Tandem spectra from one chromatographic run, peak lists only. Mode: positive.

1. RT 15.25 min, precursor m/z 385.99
281.774	100
167.827	48
281.151	33
182.043	30
368.299	17
353.694	15
300.037	8
302.316	7
357.739	7
367.231	6
327.262	6
343.199	5
315.765	5
197.209	4
339.265	4
351.958	4
277.845	4
153.954	4
274.125	3
309.894	3
313.185	2
326.113	2

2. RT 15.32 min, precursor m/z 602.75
537.978	100
378.261	69
468.028	40
560.481	36
539.880	35
584.364	34
580.978	28
414.263	28
398.250	22
559.380	22
558.125	20
542.137	18
587.452	18
594.700	11
517.716	10
391.438	9
454.536	8
529.360	6
467.245	5

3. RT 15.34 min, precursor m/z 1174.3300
1045.303	100
866.268	25
884.467	16
1156.233	7
1027.314	6
813.421	4
795.367	3
883.821	3
1028.533	2

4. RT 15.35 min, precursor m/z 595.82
530.787	100
479.451	96
577.361	76
493.140	58
480.396	47
338.722	47
522.388	46
393.888	37
578.423	31
459.006	27
417.322	24
586.219	23
415.394	23
587.003	22
531.825	21
311.362	21
551.335	21
449.479	20
478.112	20
422.274	20
392.943	19
568.161	18
567.107	17
482.164	16
492.191	16
536.144	15
499.764	14
431.252	14

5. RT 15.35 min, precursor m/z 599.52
534.278	100
535.001	45
453.877	10
536.243	3
520.276	3
521.112	2

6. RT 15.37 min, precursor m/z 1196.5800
1069.597	100
1070.600	53
1152.552	43
692.343	24
1153.638	23
1178.461	22
1179.518	17
879.446	16
878.383	8
565.319	8
693.384	7
967.499	7
642.438	7
1068.977	6
1037.526	6
951.533	6
1025.524	6
527.225	5
791.294	5
880.457	4
624.433	4
739.469	4
906.382	4
952.630	3
1051.572	3
968.483	3
834.542	3
1053.445	3

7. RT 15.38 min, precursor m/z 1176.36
1046.385	100
1045.581	53
867.303	24
885.317	22
866.378	16
884.369	15
1157.420	5
1028.449	5
814.343	3
813.322	3
1044.803	3
1158.492	3
1029.385	3
796.316	2

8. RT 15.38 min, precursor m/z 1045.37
1028.319	100
1027.357	75
866.272	53
795.343	27
848.244	21
555.138	20
777.240	13
1001.435	13
605.212	7
984.490	7
884.407	7
670.277	6
1009.493	6
1010.459	6
588.235	5
849.379	5
783.180	4
820.286	4
867.443	4
1017.461	4
794.696	3
778.136	3
441.172	3
573.158	3
472.985	3
751.390	3
838.495	2
694.233	2

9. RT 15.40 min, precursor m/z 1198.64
1070.597	100
1153.648	42
1071.574	34
1069.913	31
1179.571	26
693.307	21
1154.560	15
1153.042	15
1180.601	13
692.332	13
880.466	10
1072.583	10
879.449	9
968.523	6
878.695	5
952.550	5
566.387	5
1026.575	5
1155.644	4
642.460	4
1038.510	4
527.298	4
565.439	4
643.447	4
694.365	4
907.329	4
1068.947	4
528.320	4

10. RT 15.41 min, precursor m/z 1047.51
1029.299	100
1028.323	50
867.321	29
1030.353	19
796.316	16
849.341	15
1002.349	10
795.409	9
778.287	9
866.471	9
848.490	6
555.248	6
868.269	5
850.365	5
1011.325	5
556.198	5
605.251	5
777.426	5
606.272	5
885.371	4
784.318	4
985.290	4
1010.390	4
588.168	3
797.397	3
589.207	3
779.333	3
1003.432	3

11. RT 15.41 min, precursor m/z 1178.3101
1048.390	100
1047.536	49
886.323	16
887.434	15
869.338	15
868.374	13
1046.547	12
867.489	9
885.310	6
1030.394	5
1159.374	4
815.216	3
1160.391	3
1045.608	3
797.451	2

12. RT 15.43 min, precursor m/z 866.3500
848.306	100
795.465	98
849.337	51
777.276	35
555.245	29
794.852	20
441.249	9
712.405	8
312.172	7
838.383	6
778.285	5
694.308	4
670.408	4
759.304	4
820.400	3
426.168	3
527.310	2
822.433	2
413.258	2
573.263	2
409.292	2
711.639	2

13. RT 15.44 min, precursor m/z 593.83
528.131	100
466.312	34
561.620	24
575.352	24
434.315	16
547.093	14
493.926	8
571.879	7
357.310	7
481.279	6
449.911	6
447.400	6
532.826	3
549.554	3
584.471	3
232.190	3
403.109	2

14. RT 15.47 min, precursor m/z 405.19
399.145	100
390.359	32
272.054	27
311.810	18
384.288	16
298.757	14
249.732	9
385.034	8
321.280	8
270.886	7
329.772	6
394.784	4
257.787	4
378.398	4
393.301	3
305.239	3
280.935	2

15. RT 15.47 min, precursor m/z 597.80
483.147	100
580.337	43
588.393	7
561.884	6
491.910	6
392.483	5
523.615	4
437.224	4
540.422	4
299.305	4
384.195	4
572.598	2
222.150	2
589.631	2

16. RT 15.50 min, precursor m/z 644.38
625.481	100
528.188	76
599.569	56
626.566	26
598.907	22
484.404	22
513.964	20
563.429	13
510.396	11
384.221	11
529.366	10
314.151	8
487.448	7
442.073	7
385.331	6
581.095	6
580.025	6
258.224	5
386.408	5
547.186	3
582.269	3
544.698	3
627.586	3
600.567	3
466.367	3
539.062	2
571.342	2
534.572	2

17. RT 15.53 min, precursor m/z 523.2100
514.298	100
398.096	25
424.757	22
180.142	15
501.187	14
505.730	9
509.191	8
407.226	8
251.061	8
389.149	8
434.425	7
500.460	7
442.727	5
487.748	3
492.495	3
515.408	3

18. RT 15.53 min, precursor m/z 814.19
795.239	100
769.292	35
796.266	22
778.462	21
777.399	19
670.530	16
555.392	15
785.284	12
694.713	12
441.255	8
556.453	7
751.458	5
779.109	4
246.163	4
641.635	4
712.453	4
768.416	4
669.873	3
767.403	3
573.257	3
241.065	3
752.182	3
643.022	2

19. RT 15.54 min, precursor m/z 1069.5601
1025.459	100
1026.526	86
1052.676	52
1051.470	47
565.309	47
879.451	42
527.268	39
751.380	31
880.555	28
624.357	20
642.359	16
483.324	14
566.372	14
708.297	13
739.453	13
528.316	12
664.292	12
752.573	11
951.499	10
952.542	9
465.342	8
625.453	8
384.255	8
779.199	7
969.571	7
643.493	7
970.559	6
756.415	5

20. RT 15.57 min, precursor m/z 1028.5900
1010.373	100
849.301	93
848.263	72
777.236	65
778.250	52
1009.406	43
831.324	36
555.191	32
984.423	23
1011.424	20
867.354	20
473.266	19
866.297	16
760.169	14
556.224	13
957.390	11
1000.484	11
956.261	10
830.405	9
441.186	8
734.497	8
803.399	7
795.367	7
983.655	6
796.432	6
587.187	6
783.261	5
694.391	5

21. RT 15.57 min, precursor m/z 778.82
556.213	100
441.114	39
761.267	33
760.275	32
555.405	29
246.191	19
442.183	13
413.337	12
734.324	9
557.354	8
338.135	7
750.285	5
653.493	3
414.249	3
716.758	3
337.220	3
573.498	2

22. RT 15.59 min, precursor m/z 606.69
584.940	100
597.933	76
499.150	43
542.093	21
576.149	20
543.191	14
567.162	8
500.161	8
589.227	8
543.991	6
588.339	5
583.894	3
575.545	3
481.090	3
484.461	3
487.151	3
483.658	2
567.990	2
558.103	2
599.136	2
549.139	2

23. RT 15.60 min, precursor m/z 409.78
284.140	100
391.181	87
381.161	53
223.231	40
392.222	40
338.042	28
374.234	24
363.923	21
206.100	17
140.041	13
365.275	12
320.310	11
266.120	10
363.095	10
303.157	9
237.168	9
259.029	8
347.299	8
293.202	8
348.110	7
321.191	7
153.104	7
388.758	7
322.017	6
356.293	6
277.060	6
238.162	6
295.824	5

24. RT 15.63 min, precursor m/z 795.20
777.277	100
555.131	18
778.329	17
441.134	13
670.283	9
751.125	4
246.297	4
573.326	4
413.115	3
760.387	2

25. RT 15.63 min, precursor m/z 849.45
777.210	100
778.280	73
820.841	31
555.196	24
760.407	22
831.346	21
556.366	18
409.034	15
441.008	15
819.768	14
759.469	13
408.076	9
832.242	9
338.386	8
821.670	8
830.425	7
572.206	7
805.576	6
458.387	6
694.248	5
695.434	5
711.079	5
413.382	5
422.473	5
803.135	5
295.196	4
712.151	4
391.225	3

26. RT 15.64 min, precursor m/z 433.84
398.072	100
424.658	83
389.220	73
425.298	15
312.191	13
294.336	9
197.214	6
380.182	6
410.705	5
205.144	5
412.908	4
347.707	4
173.053	3
223.261	3
205.887	3
419.781	2

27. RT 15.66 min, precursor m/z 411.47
390.136	100
395.919	30
390.932	12
396.884	10
402.790	9
375.760	6
376.369	5
205.940	3
196.106	3
260.128	3
250.172	2
246.168	2
352.055	2
369.129	2
265.833	2
248.237	2
367.877	2
271.060	2

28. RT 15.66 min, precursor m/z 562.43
544.522	100
241.149	89
338.227	66
518.388	45
545.461	34
384.423	31
447.346	30
543.584	27
450.204	25
551.824	22
313.361	20
348.426	16
504.666	14
376.399	14
540.585	14
531.352	13
519.090	13
373.097	13
511.540	12
337.229	12
477.721	10
463.382	9
421.093	9
261.290	8
539.469	8
448.506	8
375.150	8
517.554	7

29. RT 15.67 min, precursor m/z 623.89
580.276	100
384.362	29
606.509	21
511.245	11
562.229	10
467.309	7
509.452	6
311.320	5
485.442	5
565.794	4
441.396	4
580.933	3
563.334	3
495.442	2
434.170	2
513.441	2
494.298	2

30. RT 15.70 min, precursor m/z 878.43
751.363	100
835.399	76
861.531	67
527.349	66
642.455	35
860.813	31
483.214	27
834.255	22
692.274	19
465.222	15
509.207	14
739.163	13
752.387	12
517.365	12
756.544	12
560.927	10
624.174	10
485.266	10
791.428	9
561.650	9
384.314	9
598.137	8
577.326	7
518.357	7
589.211	7
712.391	7
624.842	7
474.066	6

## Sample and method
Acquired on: LTQ Advantage Max spectrometer
Sample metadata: run type: standard; method: LTQ Advantage Max
Data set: Cyanobacteria, secondary metabolites
